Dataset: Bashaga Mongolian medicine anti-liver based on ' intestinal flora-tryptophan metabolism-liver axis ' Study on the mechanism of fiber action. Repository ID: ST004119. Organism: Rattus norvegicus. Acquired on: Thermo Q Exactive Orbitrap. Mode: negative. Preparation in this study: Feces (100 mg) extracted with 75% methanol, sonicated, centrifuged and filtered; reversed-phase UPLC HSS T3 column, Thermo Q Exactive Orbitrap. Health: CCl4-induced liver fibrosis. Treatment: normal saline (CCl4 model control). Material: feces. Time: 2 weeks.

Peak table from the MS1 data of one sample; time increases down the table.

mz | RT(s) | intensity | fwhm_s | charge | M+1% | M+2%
469.2950 | 398 | 3.1e4 | 7 | - | - | -
332.1738 | 398 | 2.6e4 | 50 | - | - | -
496.3357 | 398 | 2.4e4 | 11 | - | - | -
210.9493 | 398 | 1.5e4 | 13 | - | - | -
485.3272 | 400 | 3.2e5 | 9 | 1 | 40 | -
521.2939 | 400 | 1.6e5 | 11 | - | - | -
603.2623 | 400 | 1.2e5 | 6 | - | - | -
479.2473 | 400 | 9.9e4 | 9 | - | - | -
391.2161 | 400 | 7.2e4 | 9 | - | - | -
544.2667 | 400 | 5.6e4 | 13 | - | - | -
524.2774 | 400 | 4.2e4 | 13 | - | - | -
243.7550 | 400 | 3.6e4 | 6 | - | - | -
268.7791 | 400 | 2.5e4 | 20 | - | - | -
109.0394 | 400 | 1.5e4 | 26 | - | - | -
554.1232 | 402 | 3.7e5 | 7 | - | - | -
476.2630 | 402 | 3.6e5 | 9 | - | - | -
516.1496 | 402 | 3.5e5 | 9 | - | - | -
449.3272 | 402 | 2.7e5 | 9 | 1 | 23 | -
449.2435 | 402 | 2.5e5 | 7 | - | - | -
337.2054 | 402 | 2.0e5 | 9 | - | - | -
457.3320 | 402 | 1.9e5 | 6 | 1 | 31 | -
518.1468 | 402 | 1.9e5 | 9 | - | - | -
196.8106 | 402 | 1.8e5 | 13 | - | - | -
537.2149 | 402 | 1.7e5 | 9 | - | - | -
198.8076 | 402 | 1.6e5 | 43 | - | - | -
527.2596 | 402 | 1.4e5 | 9 | - | - | -
200.8046 | 402 | 1.2e5 | 17 | - | - | -
409.3435 | 402 | 1.1e5 | 9 | - | - | -
132.9222 | 402 | 1.0e5 | 11 | - | - | -
132.8990 | 402 | 8.3e4 | 11 | - | - | -
119.9457 | 402 | 7.7e4 | 17 | - | - | -
137.8906 | 402 | 6.9e4 | 15 | - | - | -
179.8409 | 402 | 5.3e4 | 20 | - | - | -
241.7577 | 402 | 4.9e4 | 63 | - | - | -
356.0472 | 402 | 3.9e4 | 15 | - | - | -
505.3161 | 402 | 3.7e4 | 24 | - | - | -
264.9442 | 402 | 1.5e4 | 28 | - | - | -
637.1402 | 405 | 2.3e5 | 9 | - | - | -
289.1807 | 405 | 2.3e5 | 7 | - | - | -
500.2786 | 405 | 2.0e5 | 9 | - | - | -
536.2066 | 405 | 1.7e5 | 9 | - | - | -
559.1969 | 405 | 1.7e5 | 9 | - | - | -
508.2003 | 405 | 1.7e5 | 9 | - | - | -
643.3231 | 405 | 1.4e5 | 13 | 1 | 41 | -
523.3098 | 405 | 1.3e5 | 13 | 1 | 42 | -
539.2157 | 405 | 1.3e5 | 9 | - | - | -
532.2136 | 405 | 1.2e5 | 9 | 1 | 24 | -
489.2146 | 405 | 1.1e5 | 9 | - | - | -
475.2464 | 405 | 6.7e4 | 9 | - | - | -
616.3037 | 405 | 6.4e4 | 9 | - | - | -
146.0237 | 405 | 5.7e4 | 100 | - | - | -
385.2229 | 405 | 5.4e4 | 11 | - | - | -
313.2384 | 407 | 1.1e5 | 37 | - | - | -
626.3329 | 407 | 9.4e4 | 7 | - | - | -
655.3458 | 407 | 6.9e4 | 24 | - | - | -
177.8439 | 407 | 6.2e4 | 13 | - | - | -
735.4448 | 407 | 5.1e4 | 26 | - | - | -
453.3220 | 407 | 4.1e4 | 20 | - | - | -
511.3100 | 407 | 3.9e4 | 17 | - | - | -
635.4164 | 407 | 3.2e4 | 28 | - | - | -
492.1097 | 407 | 3.0e4 | 13 | - | - | -
451.3062 | 407 | 2.8e4 | 39 | - | - | -
594.2658 | 407 | 2.7e4 | 20 | - | - | -
489.1945 | 409 | 3.2e5 | 7 | - | - | -
457.2572 | 409 | 2.7e5 | 7 | - | - | -
435.2749 | 409 | 2.4e5 | 13 | - | - | -
277.1807 | 409 | 1.6e5 | 13 | - | - | -
438.0224 | 409 | 7.2e4 | 11 | - | - | -
551.3041 | 409 | 6.4e4 | 17 | - | - | -
440.0194 | 409 | 6.3e4 | 9 | - | - | -
553.3182 | 409 | 2.7e4 | 24 | - | - | -
293.2124 | 411 | 1.1e5 | 15 | - | - | -
147.9380 | 411 | 7.5e4 | 107 | - | - | -
632.3169 | 411 | 4.5e4 | 9 | - | - | -
577.2761 | 411 | 4.4e4 | 20 | - | - | -
423.3118 | 411 | 3.9e4 | 9 | - | - | -
535.2734 | 413 | 3.4e5 | 13 | 1 | 29 | -
309.2071 | 413 | 2.9e5 | 13 | - | - | -
461.3273 | 413 | 2.7e5 | 9 | - | - | -
487.3429 | 413 | 1.2e5 | 9 | - | - | -
632.1893 | 413 | 6.1e4 | 9 | - | - | -
464.2777 | 413 | 5.9e4 | 9 | - | - | -
634.1858 | 413 | 5.5e4 | 6 | - | - | -
479.3744 | 413 | 4.9e4 | 11 | - | - | -
609.2134 | 413 | 3.9e4 | 24 | - | - | -
168.9306 | 413 | 3.9e4 | 57 | - | - | -
519.3324 | 413 | 2.8e4 | 24 | - | - | -
363.8760 | 413 | 2.5e4 | 6 | - | - | -
515.7734 | 413 | 2.1e4 | 17 | - | - | -
363.2543 | 413 | 2.0e4 | 11 | - | - | -
363.2211 | 416 | 2.0e5 | 11 | - | - | -
373.2053 | 416 | 1.6e5 | 9 | - | - | -
520.2661 | 416 | 1.1e5 | 9 | - | - | -
320.8862 | 416 | 7.4e4 | 57 | - | - | -
450.2627 | 416 | 7.4e4 | 9 | - | - | -
322.8507 | 416 | 5.1e4 | 24 | - | - | -
341.2331 | 416 | 5.1e4 | 15 | - | - | -
263.8661 | 416 | 3.7e4 | 39 | - | - | -
423.2737 | 416 | 3.6e4 | 20 | - | - | -
326.9031 | 416 | 3.6e4 | 17 | - | - | -
170.8699 | 416 | 3.2e4 | 17 | - | - | -
179.9353 | 416 | 2.9e4 | 28 | - | - | -
357.2284 | 416 | 2.6e4 | 26 | - | - | -
232.9312 | 416 | 2.5e4 | 17 | - | - | -
187.0968 | 416 | 1.5e4 | 9 | - | - | -
499.7807 | 416 | 1.1e4 | 13 | - | - | -
457.3329 | 418 | 2.5e5 | 13 | 1 | 25 | -
415.2814 | 418 | 1.3e5 | 13 | - | - | -
455.2474 | 418 | 1.0e5 | 11 | - | - | -
525.2888 | 418 | 5.0e4 | 17 | 1 | 47 | -
459.3115 | 418 | 3.9e4 | 20 | - | - | -
159.8591 | 418 | 3.3e4 | 15 | - | - | -
229.1805 | 418 | 3.2e4 | 13 | - | - | -
241.8859 | 418 | 2.6e4 | 20 | - | - | -
290.8537 | 418 | 2.5e4 | 20 | - | - | -
537.3436 | 418 | 2.5e4 | 13 | - | - | -
184.9015 | 418 | 2.1e4 | 15 | - | - | -
241.9101 | 418 | 1.9e4 | 15 | - | - | -
224.9204 | 418 | 1.1e4 | 15 | - | - | -
297.7331 | 420 | 1.6e5 | 20 | - | - | -
392.2630 | 420 | 1.1e5 | 9 | 1 | 29 | -
127.8690 | 420 | 6.9e4 | 15 | - | - | -
521.2938 | 420 | 6.7e4 | 13 | - | - | -
501.3222 | 420 | 5.7e4 | 15 | - | - | -
252.9160 | 420 | 3.9e4 | 17 | - | - | -
163.0027 | 420 | 3.5e4 | 11 | - | - | -
287.7984 | 420 | 2.9e4 | 17 | - | - | -
340.8355 | 420 | 2.4e4 | 17 | - | - | -
276.8677 | 420 | 2.0e4 | 9 | - | - | -
295.2277 | 422 | 2.4e5 | 9 | 1 | 19 | -
295.7360 | 422 | 1.5e5 | 20 | - | - | -
125.8719 | 422 | 1.1e5 | 17 | - | - | -
489.3221 | 422 | 9.8e4 | 9 | - | - | -
481.2628 | 422 | 9.6e4 | 11 | - | - | -
237.1493 | 422 | 7.8e4 | 7 | - | - | -
215.8679 | 422 | 7.2e4 | 17 | - | - | -
299.7302 | 422 | 6.4e4 | 24 | - | - | -
441.3005 | 422 | 6.4e4 | 9 | - | - | -
647.3617 | 422 | 6.3e4 | 9 | 1 | 32 | -
251.8457 | 422 | 5.2e4 | 17 | - | - | -
163.8459 | 422 | 3.7e4 | 15 | - | - | -
138.0185 | 422 | 2.5e4 | 22 | - | - | -
316.8145 | 422 | 2.4e4 | 13 | - | - | -
269.9063 | 422 | 2.4e4 | 15 | - | - | -
239.7601 | 422 | 1.9e4 | 22 | - | - | -
270.7783 | 422 | 1.7e4 | 22 | - | - | -
299.9190 | 422 | 1.4e4 | 15 | - | - | -
540.3303 | 424 | 2.6e5 | 7 | - | - | -
537.3252 | 424 | 1.4e5 | 11 | 1 | 30 | -
207.8361 | 424 | 1.3e5 | 20 | - | - | -
482.2519 | 424 | 7.7e4 | 11 | - | - | -
527.3042 | 424 | 5.1e4 | 24 | - | - | -
299.8241 | 424 | 4.1e4 | 26 | - | - | -
234.8554 | 424 | 4.0e4 | 15 | - | - | -
225.8968 | 424 | 3.8e4 | 37 | - | - | -
209.9183 | 424 | 3.4e4 | 15 | - | - | -
476.7759 | 424 | 3.1e4 | 11 | - | - | -
447.2516 | 424 | 3.0e4 | 17 | - | - | -
220.8340 | 424 | 2.5e4 | 44 | - | - | -
244.8842 | 424 | 2.3e4 | 15 | - | - | -
437.2687 | 424 | 2.2e4 | 11 | - | - | -
326.8463 | 424 | 1.9e4 | 11 | - | - | -
255.8219 | 426 | 3.2e5 | 198 | - | - | -
209.9484 | 426 | 2.7e5 | 22 | - | - | -
433.3321 | 426 | 2.5e5 | 11 | 1 | 33 | -
461.3271 | 426 | 1.4e5 | 15 | - | - | -
353.8486 | 426 | 1.3e5 | 24 | - | - | -
129.9746 | 426 | 1.0e5 | 39 | - | - | -
259.8161 | 426 | 9.2e4 | 37 | - | - | -
567.2023 | 426 | 5.8e4 | 13 | - | - | -
241.7930 | 426 | 5.2e4 | 15 | - | - | -
457.2961 | 426 | 3.6e4 | 17 | - | - | -
245.9026 | 426 | 2.6e4 | 24 | - | - | -
511.3099 | 426 | 2.3e4 | 35 | - | - | -
279.7671 | 426 | 2.2e4 | 17 | - | - | -
180.9181 | 429 | 3.7e5 | 131 | - | - | -
277.1445 | 429 | 1.5e5 | 9 | - | - | -
240.9017 | 429 | 1.4e5 | 115 | - | - | -
291.1600 | 429 | 1.4e5 | 6 | - | - | -
218.8759 | 429 | 1.3e5 | 13 | - | - | -
213.8826 | 429 | 1.2e5 | 11 | - | - | -
132.8989 | 429 | 1.1e5 | 13 | - | - | -
137.8907 | 429 | 9.8e4 | 13 | - | - | -
215.8799 | 429 | 6.4e4 | 231 | - | - | -
203.7984 | 429 | 5.5e4 | 52 | - | - | -
118.8985 | 429 | 4.1e4 | 11 | - | - | -
211.9206 | 429 | 4.0e4 | 17 | - | - | -
493.3168 | 429 | 3.8e4 | 24 | - | - | -
124.8900 | 431 | 3.4e5 | 215 | - | - | -
638.1994 | 431 | 3.3e5 | 9 | - | - | -
625.2469 | 431 | 1.8e5 | 11 | 1 | 32 | -
618.2860 | 431 | 1.6e5 | 9 | - | - | -
120.8976 | 431 | 8.0e4 | 35 | - | - | -
608.2574 | 431 | 7.5e4 | 9 | - | - | -
652.2657 | 431 | 7.5e4 | 11 | - | - | -
187.9280 | 431 | 7.4e4 | 74 | - | - | -
699.3794 | 431 | 6.9e4 | 22 | - | - | -
143.9378 | 431 | 6.0e4 | 146 | - | - | -
337.8767 | 431 | 2.6e4 | 22 | - | - | -
169.8866 | 431 | 2.1e4 | 39 | - | - | -
